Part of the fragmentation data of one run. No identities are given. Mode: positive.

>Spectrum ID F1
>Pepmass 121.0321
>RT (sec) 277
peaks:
118.0198; I=100
79.0163; I=93
88.0246; I=86
109.0360; I=72
111.0401; I=72
93.0688; I=52

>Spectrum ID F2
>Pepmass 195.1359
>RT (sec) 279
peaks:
172.0846; I=100
124.0536; I=55
151.0684; I=49
183.0890; I=46
191.1236; I=44
163.0831; I=43
169.0831; I=40
116.0004; I=37
140.9022; I=37
160.0734; I=37
177.0806; I=37
174.0876; I=36
153.0615; I=34
144.0630; I=34
121.0605; I=32
162.9993; I=32
109.1003; I=29
165.8877; I=28
135.0436; I=26
191.0026; I=25
173.9176; I=21
153.0123; I=21
162.0388; I=6

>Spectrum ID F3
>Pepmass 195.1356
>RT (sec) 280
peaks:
183.0877; I=100
169.0780; I=84
172.0787; I=81
179.1129; I=79
160.0760; I=66
111.0811; I=64
142.0681; I=63
177.0516; I=63
168.9617; I=60
144.1442; I=58
170.9547; I=56
184.0527; I=56
195.1329; I=54
161.9022; I=52
181.1006; I=48
122.0688; I=47
176.9749; I=46
161.0307; I=43
91.0525; I=42
109.1003; I=37
154.9662; I=37
133.0573; I=25
190.9972; I=13
176.9484; I=11

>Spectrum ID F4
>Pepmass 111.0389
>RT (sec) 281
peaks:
87.0054; I=100
88.0203; I=40
99.0088; I=38
97.0283; I=34
108.9530; I=31
100.1172; I=11

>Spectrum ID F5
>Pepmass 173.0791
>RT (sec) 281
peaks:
173.0799; I=100
160.0861; I=57
139.1091; I=49
98.9846; I=48
149.9369; I=39
157.1208; I=37
99.0815; I=35
114.1239; I=34
131.9338; I=29
152.9632; I=29
154.0914; I=26

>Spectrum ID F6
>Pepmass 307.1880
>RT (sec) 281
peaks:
249.1440; I=100
307.1901; I=45
133.8865; I=40
223.1123; I=38
180.0694; I=38
181.1194; I=38
238.0730; I=35
189.1418; I=32
203.9895; I=32
305.2485; I=31
283.1194; I=29
170.0540; I=28
265.0852; I=28
265.1403; I=21
227.1421; I=18
250.1535; I=18
271.1267; I=12

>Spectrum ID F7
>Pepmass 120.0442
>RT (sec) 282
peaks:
99.5332; I=100
82.4704; I=61
102.9678; I=45

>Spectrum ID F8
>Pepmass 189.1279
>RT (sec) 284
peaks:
189.1252; I=100
161.0611; I=81
160.1239; I=50
161.1328; I=48
105.0704; I=47
128.0669; I=47
101.0643; I=46
176.0453; I=37
171.0017; I=34
95.0857; I=32

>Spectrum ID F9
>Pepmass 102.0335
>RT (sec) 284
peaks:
88.0253; I=100
79.0154; I=77
97.0310; I=71
78.9132; I=37

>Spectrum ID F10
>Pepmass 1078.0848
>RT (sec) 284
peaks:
157.0841; I=100
830.5363; I=23
154.0984; I=22
157.1094; I=20
458.1843; I=17
158.0882; I=15
483.0318; I=15
738.9962; I=14
884.6494; I=14
929.8615; I=14
463.8143; I=13
679.0027; I=13
854.5178; I=13
986.0389; I=13
574.7358; I=13
235.0844; I=13
770.7839; I=13
277.1271; I=12
712.6409; I=12
506.0638; I=12
1022.7501; I=12
987.2316; I=11
140.0659; I=11
458.7462; I=10
598.8127; I=10
859.9309; I=10
167.8448; I=9
895.4318; I=9

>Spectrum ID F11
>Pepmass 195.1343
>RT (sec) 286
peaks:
172.0824; I=100
142.0659; I=59
183.0976; I=56
147.0687; I=47
135.1247; I=44
162.1074; I=44
128.0782; I=43
143.0367; I=43
151.1107; I=43
170.9732; I=42
133.0988; I=41
160.0765; I=40
181.0982; I=40
136.0734; I=39
152.0771; I=39
138.0359; I=38
149.1348; I=38
109.0195; I=37
151.0662; I=34
163.0961; I=34
154.9664; I=33
179.1052; I=33
136.8821; I=25
182.0867; I=20
143.1770; I=14
143.8176; I=8

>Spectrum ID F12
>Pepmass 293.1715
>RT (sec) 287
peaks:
157.0497; I=100
203.0936; I=96
293.1744; I=39
251.1578; I=29
277.1290; I=25
129.0249; I=24
235.0510; I=22
231.0873; I=22
187.9981; I=22
228.9617; I=22
280.1322; I=21
251.0885; I=20
204.0919; I=17
133.0483; I=17
264.8978; I=17
251.2303; I=16
250.9373; I=16
230.0037; I=15
237.1986; I=15
213.0840; I=14
158.0503; I=14
165.0467; I=14
288.1224; I=14
276.2543; I=13
158.9990; I=6
213.2408; I=5
179.0759; I=5
199.1408; I=4

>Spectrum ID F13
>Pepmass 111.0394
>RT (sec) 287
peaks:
96.0099; I=100
109.0112; I=35
99.9482; I=30
99.0064; I=23
106.0345; I=14

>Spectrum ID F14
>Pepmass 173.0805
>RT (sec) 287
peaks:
173.0787; I=100
107.0832; I=53
150.0198; I=51
135.1178; I=48
153.0765; I=47
141.9782; I=45
114.0922; I=39
125.9520; I=34
148.9770; I=30
149.9395; I=28
154.0792; I=25
142.0754; I=16
160.0737; I=14

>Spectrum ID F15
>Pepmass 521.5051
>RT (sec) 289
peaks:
293.1747; I=100
204.0662; I=41
249.1590; I=41
270.3024; I=40
324.1100; I=38
301.2120; I=34
296.1033; I=31
411.1866; I=30
438.8560; I=30
297.2436; I=28
223.0233; I=27
331.2316; I=26
255.0795; I=24
465.3053; I=24
233.0739; I=23
498.9956; I=23
155.9776; I=21
299.1007; I=21
462.2485; I=21
501.2630; I=21
281.1826; I=20
415.0131; I=20
419.0688; I=19
247.9324; I=17
357.0803; I=17
425.0439; I=17
279.0864; I=17
389.9651; I=16

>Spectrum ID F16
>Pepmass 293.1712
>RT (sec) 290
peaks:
157.0531; I=100
203.0930; I=82
293.1717; I=49
280.1234; I=38
151.0758; I=36
233.1891; I=36
270.9008; I=35
231.0901; I=35
158.1026; I=33
185.0655; I=32
276.2639; I=31
277.0641; I=31
277.1221; I=29
107.0687; I=28
139.0043; I=28
234.1677; I=27
100.0734; I=27
275.0294; I=26
191.1072; I=25
211.9391; I=25
275.2635; I=22
123.0107; I=19
275.1481; I=19
158.9311; I=18
179.0730; I=17
204.9076; I=15
157.1666; I=13
277.3156; I=12

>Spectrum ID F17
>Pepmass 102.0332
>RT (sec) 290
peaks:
88.0228; I=100
97.0282; I=74
79.0192; I=36
84.9641; I=30
91.0260; I=28
93.8837; I=26

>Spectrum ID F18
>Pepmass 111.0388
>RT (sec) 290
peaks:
88.0200; I=100
96.0087; I=64
98.0295; I=64
87.0029; I=52
100.0117; I=51
98.9212; I=22
100.0336; I=21

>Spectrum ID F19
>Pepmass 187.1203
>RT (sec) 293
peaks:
187.1206; I=100
163.1077; I=65
150.0734; I=52
135.0462; I=39
128.0738; I=37
106.9948; I=34
166.1006; I=34
132.0504; I=32
163.9376; I=28

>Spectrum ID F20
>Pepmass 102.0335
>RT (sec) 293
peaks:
97.0287; I=100
88.0227; I=84
79.0165; I=48

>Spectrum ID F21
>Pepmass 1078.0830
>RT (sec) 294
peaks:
157.0838; I=100
249.1517; I=24
617.5901; I=22
791.4585; I=20
1048.8162; I=18
830.8519; I=18
293.1791; I=18
905.7713; I=18
96.0049; I=17
630.2676; I=17
843.6047; I=17
987.1759; I=17
265.1437; I=16
295.1841; I=16
557.0355; I=16
649.1124; I=16
804.4250; I=16
753.9495; I=15
158.0864; I=15
803.3034; I=13
826.9598; I=13
311.0172; I=13
543.1456; I=13
664.0582; I=13
907.6510; I=13
879.1121; I=12
171.0719; I=12
609.3475; I=12

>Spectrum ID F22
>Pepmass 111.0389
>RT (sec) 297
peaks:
96.0146; I=100
87.0067; I=78
100.0078; I=73
108.0150; I=52

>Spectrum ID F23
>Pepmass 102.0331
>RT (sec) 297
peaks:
88.0213; I=100
79.0179; I=73
97.0331; I=31
100.0317; I=29

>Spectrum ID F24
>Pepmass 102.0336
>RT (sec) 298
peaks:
97.0257; I=100
100.0357; I=65
84.9605; I=48
88.0253; I=45
88.0968; I=15

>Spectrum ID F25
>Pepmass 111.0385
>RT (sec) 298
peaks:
79.0157; I=100
96.0079; I=88
87.0024; I=86
88.0222; I=70
100.0277; I=63

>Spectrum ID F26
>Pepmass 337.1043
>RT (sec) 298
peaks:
337.1024; I=100
319.3000; I=75
250.9341; I=65
335.1836; I=64
321.2141; I=61
213.0927; I=56
303.0609; I=55
237.0148; I=50
141.0889; I=49
314.1382; I=49
227.9489; I=48
254.0583; I=48
325.0486; I=47
331.2354; I=47
317.2925; I=44
289.1254; I=43
296.1787; I=42
279.1596; I=40
335.2455; I=37
225.0110; I=35
300.1539; I=28
320.2777; I=22

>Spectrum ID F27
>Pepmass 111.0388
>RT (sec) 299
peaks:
99.0142; I=100
88.0219; I=79
96.9637; I=57
96.0107; I=50
87.0053; I=50
79.0192; I=45
101.0783; I=41

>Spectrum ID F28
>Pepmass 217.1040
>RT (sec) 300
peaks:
217.1018; I=100
129.0655; I=81
196.0889; I=57
180.0294; I=48
116.9661; I=47
161.0384; I=46
171.1394; I=45
174.8603; I=35
199.0565; I=34
157.0820; I=33
201.1854; I=31
163.1467; I=14
181.1328; I=8

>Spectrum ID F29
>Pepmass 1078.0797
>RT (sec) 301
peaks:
157.0846; I=100
411.1870; I=29
415.2281; I=24
625.0977; I=22
648.7377; I=21
293.1825; I=20
576.9449; I=20
781.1011; I=20
882.1268; I=19
765.9295; I=19
511.0584; I=18
802.1375; I=18
158.0842; I=18
595.1119; I=17
627.6153; I=17
518.7905; I=16
783.3920; I=15
528.0004; I=14
601.2236; I=14
1017.8928; I=14
154.0940; I=14
778.3866; I=14
750.0898; I=13
294.1807; I=13
875.3144; I=12
995.4006; I=12
810.4470; I=11
622.7936; I=11

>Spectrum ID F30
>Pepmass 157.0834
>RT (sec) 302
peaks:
157.0832; I=100
115.0348; I=36
144.0871; I=19
133.0506; I=18
95.0489; I=17
102.0902; I=16
121.9548; I=15

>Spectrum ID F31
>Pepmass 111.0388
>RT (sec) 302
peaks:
79.0157; I=100
101.1383; I=90
92.9538; I=88
87.0030; I=78
94.0264; I=45
87.0921; I=27

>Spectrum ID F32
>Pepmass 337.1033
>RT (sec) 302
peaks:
337.1004; I=100
303.8402; I=33
314.1612; I=28
162.0062; I=27
314.1347; I=27
334.1836; I=25
270.1393; I=24
252.1323; I=23
294.1739; I=22
118.0847; I=21
319.3357; I=19
244.1283; I=18
87.9774; I=17
298.1837; I=17
296.1788; I=16
279.1497; I=15
295.1738; I=15
297.1273; I=15
211.9914; I=14
233.0922; I=13
291.1199; I=13
224.1501; I=8
203.0963; I=7
279.0434; I=7

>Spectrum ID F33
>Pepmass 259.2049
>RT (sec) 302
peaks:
189.1274; I=100
190.1302; I=92
189.1611; I=37
160.1240; I=32
125.0989; I=30
228.1441; I=29
226.1726; I=27
163.0326; I=25
235.0510; I=25
242.2031; I=25
200.1098; I=20
199.0174; I=19
121.1044; I=18
171.1318; I=16

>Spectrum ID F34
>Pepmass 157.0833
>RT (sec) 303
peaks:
157.0837; I=100
115.0390; I=18
125.0033; I=18
115.0923; I=16
139.1123; I=15
128.0197; I=12
116.9747; I=12

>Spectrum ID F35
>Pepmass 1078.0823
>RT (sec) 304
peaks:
157.0824; I=100
223.0857; I=15
848.6121; I=14
800.4376; I=13
932.4701; I=13
337.0971; I=12
353.2140; I=11
293.1653; I=11
158.0948; I=10
734.3774; I=10
140.0635; I=10
336.9183; I=10
468.9232; I=10
630.7216; I=10
1039.9561; I=10
116.8715; I=9
282.0268; I=9
129.0520; I=9
545.0420; I=9
660.7423; I=9
684.9888; I=8
159.0616; I=8
561.0023; I=8
168.0509; I=8
933.6238; I=7
553.1102; I=7
755.8937; I=7
860.0301; I=7

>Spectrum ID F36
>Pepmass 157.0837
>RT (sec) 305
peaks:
157.0834; I=100
139.9907; I=22
135.0253; I=18
148.9600; I=15
147.0469; I=14
147.0638; I=13
139.1100; I=10
146.9722; I=4

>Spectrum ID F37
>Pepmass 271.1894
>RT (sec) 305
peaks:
181.1611; I=100
135.0415; I=84
229.0970; I=80
125.0945; I=78
246.8881; I=78
135.1178; I=76
101.0044; I=70
142.0635; I=70
151.1517; I=66
255.2099; I=66
255.1736; I=64
191.0579; I=62
211.2077; I=61
225.1274; I=59
245.1762; I=58
226.8907; I=57
240.1501; I=57
139.1756; I=55
173.1349; I=54
97.0636; I=50
95.0819; I=49
231.0631; I=49
105.0664; I=18
175.1076; I=15
252.2175; I=14

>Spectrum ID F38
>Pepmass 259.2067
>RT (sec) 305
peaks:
189.1272; I=100
223.0947; I=41
242.1567; I=37
190.1494; I=28
193.1244; I=28
171.9441; I=27
241.1631; I=27
105.0684; I=26
94.0746; I=25
147.1120; I=25
225.1470; I=22
171.1135; I=22
244.1096; I=21
219.0952; I=20
160.1215; I=19
219.0540; I=16
236.0518; I=12
216.9260; I=11
223.1719; I=10
191.0551; I=6
140.0848; I=4

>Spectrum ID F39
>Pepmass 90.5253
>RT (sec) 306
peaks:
88.0237; I=100
89.0191; I=47
79.0174; I=46
80.0315; I=46

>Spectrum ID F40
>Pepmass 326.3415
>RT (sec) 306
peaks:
326.3420; I=100
227.0193; I=33
139.9106; I=32
285.2744; I=32
256.1698; I=31
214.1328; I=29
186.9989; I=27
310.2426; I=26
307.9149; I=24
205.0330; I=24
209.1181; I=19
324.3279; I=19
310.3127; I=18
309.2315; I=14
284.2646; I=13
258.0665; I=11
289.1320; I=5

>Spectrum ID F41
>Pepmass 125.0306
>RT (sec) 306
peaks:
81.0145; I=100
97.0067; I=58
125.0321; I=48

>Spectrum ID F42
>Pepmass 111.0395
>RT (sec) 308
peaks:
96.0068; I=100
97.0268; I=92
99.0133; I=88
91.0242; I=81
98.0138; I=54
97.1282; I=40
101.9516; I=32
105.0419; I=24
87.0012; I=22

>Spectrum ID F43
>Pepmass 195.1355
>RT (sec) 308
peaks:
160.0711; I=100
172.1840; I=59
158.9713; I=54
144.0533; I=51
111.0841; I=47
151.1077; I=45
183.0967; I=44
93.0688; I=42
164.0622; I=41
170.9757; I=39
143.0652; I=35
136.0668; I=33
128.8307; I=32
153.1207; I=29
159.0089; I=28
145.1198; I=22
184.1230; I=19
102.9356; I=5

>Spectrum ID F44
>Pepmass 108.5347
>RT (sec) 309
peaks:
95.0122; I=100
87.0142; I=98
97.9903; I=57

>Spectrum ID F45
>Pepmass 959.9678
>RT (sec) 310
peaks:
959.9628; I=100
91.9732; I=45
293.2030; I=36
431.9332; I=36
267.1839; I=35
593.8470; I=33
299.1148; I=32
525.1584; I=30
447.9067; I=29
677.4243; I=28
865.9001; I=28
249.0640; I=28
768.1597; I=27
285.2412; I=26
261.1193; I=25
293.1792; I=23
286.0745; I=23
666.3247; I=23
580.9153; I=21
619.8404; I=21
463.0316; I=20
495.1578; I=20
688.0887; I=19
845.4653; I=19
248.2239; I=17
776.5022; I=17
837.3171; I=17
838.1342; I=17

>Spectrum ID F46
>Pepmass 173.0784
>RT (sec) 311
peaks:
173.0785; I=100
154.0793; I=72
101.9537; I=61
170.1113; I=61
128.1098; I=56
117.0673; I=51
149.9395; I=45
132.0595; I=44
111.0444; I=35

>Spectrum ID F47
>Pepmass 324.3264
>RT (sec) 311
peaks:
324.3235; I=100
264.8687; I=13
239.1376; I=12
285.2781; I=12
197.0982; I=11
168.9852; I=10
293.6900; I=10
109.0984; I=10
230.2088; I=10
258.1498; I=10
277.1836; I=10
265.1503; I=10
288.1022; I=9
293.1622; I=8
306.1457; I=8
229.0700; I=8
283.2670; I=8
251.0130; I=7
273.1045; I=7
212.8346; I=6
243.0920; I=6
156.1939; I=5
266.1613; I=5
267.1774; I=4
320.0183; I=3
276.1652; I=3
148.8315; I=2

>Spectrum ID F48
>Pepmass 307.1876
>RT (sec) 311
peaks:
249.1430; I=100
132.0413; I=53
80.9484; I=46
119.0828; I=43
265.0791; I=42
220.0704; I=35
253.0233; I=29
160.0662; I=28
179.0520; I=27
247.0101; I=25
290.8860; I=19
247.9608; I=15
247.9326; I=13
174.9026; I=4

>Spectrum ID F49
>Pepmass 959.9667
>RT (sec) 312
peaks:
959.9634; I=100
846.9401; I=51
774.3710; I=47
592.6559; I=46
598.8280; I=46
745.3987; I=46
471.1003; I=44
745.8275; I=44
385.9091; I=43
688.5999; I=43
249.1644; I=40
654.7522; I=40
249.1017; I=39
693.3135; I=38
763.8406; I=37
209.0838; I=36
479.9178; I=35
543.1320; I=33
620.3108; I=33
197.9672; I=31
293.1622; I=31
735.1326; I=31
720.9661; I=29
157.0822; I=28
786.7568; I=28
519.8690; I=27
636.1058; I=27
935.7399; I=26

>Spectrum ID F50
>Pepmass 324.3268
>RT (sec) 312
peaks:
324.3266; I=100
206.2163; I=29
270.6984; I=24
307.2494; I=24
236.9660; I=23
275.1629; I=23
97.0637; I=20
283.1499; I=19
276.1487; I=18
258.1435; I=18
200.0340; I=18
231.1630; I=17
312.1122; I=15
231.0179; I=14
322.3056; I=4

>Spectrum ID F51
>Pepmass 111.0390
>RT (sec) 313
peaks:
100.0337; I=100
99.0163; I=86
91.0280; I=81
109.0361; I=54

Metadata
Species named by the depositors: Homo sapiens
Mass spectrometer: maXis
Study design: Personal beauty products brought in by volunteers were analysed by LC-MS/MS to catalogue ingredients that later appear on skin. The products were sampled before the study (T0) and when volunteers returned to their normal routine (weeks 7-9). Each run is one product from one volunteer.
Sample: material: personal beauty product; method: UPLC-Q-TOF maXis positive mode
Title: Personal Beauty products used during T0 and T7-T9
